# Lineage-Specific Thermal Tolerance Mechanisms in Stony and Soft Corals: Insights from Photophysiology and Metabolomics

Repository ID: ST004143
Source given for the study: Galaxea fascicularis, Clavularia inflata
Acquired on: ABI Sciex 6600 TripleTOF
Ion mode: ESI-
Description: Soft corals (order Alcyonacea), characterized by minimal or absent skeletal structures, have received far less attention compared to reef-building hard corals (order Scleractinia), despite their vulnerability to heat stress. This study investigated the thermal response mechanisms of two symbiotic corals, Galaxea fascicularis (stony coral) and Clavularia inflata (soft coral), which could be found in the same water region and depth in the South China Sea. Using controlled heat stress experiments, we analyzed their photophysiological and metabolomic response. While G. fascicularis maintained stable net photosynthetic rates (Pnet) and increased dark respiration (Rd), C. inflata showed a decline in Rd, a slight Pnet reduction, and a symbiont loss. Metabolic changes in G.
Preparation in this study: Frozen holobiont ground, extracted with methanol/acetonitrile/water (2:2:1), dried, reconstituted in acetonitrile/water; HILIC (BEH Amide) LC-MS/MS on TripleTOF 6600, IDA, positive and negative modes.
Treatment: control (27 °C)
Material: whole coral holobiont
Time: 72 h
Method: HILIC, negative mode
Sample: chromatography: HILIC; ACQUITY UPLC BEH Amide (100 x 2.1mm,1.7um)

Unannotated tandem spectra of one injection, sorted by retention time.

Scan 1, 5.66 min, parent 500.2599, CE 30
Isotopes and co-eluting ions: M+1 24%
dominant, 33-100%: 500.259
intermediate, 8-33%: 482.261

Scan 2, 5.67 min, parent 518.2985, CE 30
dominant, 33-100%: 518.295
intermediate, 8-33%: 227.138, 227.149, 295.958, 412.258

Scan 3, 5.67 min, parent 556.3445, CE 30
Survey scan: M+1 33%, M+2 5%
dominant, 33-100%: 556.343
minor, 0-8%: 299.202, 344.194

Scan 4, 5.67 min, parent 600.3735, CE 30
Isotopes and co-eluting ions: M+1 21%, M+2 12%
dominant, 33-100%: 600.378
intermediate, 8-33%: 556.329, 570.360
minor, 0-8%: 556.346, 556.367

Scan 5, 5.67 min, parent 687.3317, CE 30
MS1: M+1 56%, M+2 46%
dominant, 33-100%: 687.336
intermediate, 8-33%: 687.303
minor, 0-8%: 687.445

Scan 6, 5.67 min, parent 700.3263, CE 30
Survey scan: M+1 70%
dominant, 33-100%: 612.270, 656.346, 700.328
intermediate, 8-33%: 670.310

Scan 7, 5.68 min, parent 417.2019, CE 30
dominant, 33-100%: 59.017, 61.988, 145.058, 186.128, 214.168, 338.147, 375.201
intermediate, 8-33%: 96.008, 205.065

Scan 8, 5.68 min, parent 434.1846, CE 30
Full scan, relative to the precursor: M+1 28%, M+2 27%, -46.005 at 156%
dominant, 33-100%: 130.069, 346.144, 434.190

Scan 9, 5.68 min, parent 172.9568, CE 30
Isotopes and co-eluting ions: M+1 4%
dominant, 33-100%: 136.939
intermediate, 8-33%: 76.969

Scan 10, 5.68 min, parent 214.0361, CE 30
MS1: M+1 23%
dominant, 33-100%: 41.014

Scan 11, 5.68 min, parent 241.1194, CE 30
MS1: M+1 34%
dominant, 33-100%: 98.993

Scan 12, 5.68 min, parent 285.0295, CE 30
dominant, 33-100%: 225.007
intermediate, 8-33%: 80.964, 148.990
minor, 0-8%: 134.974
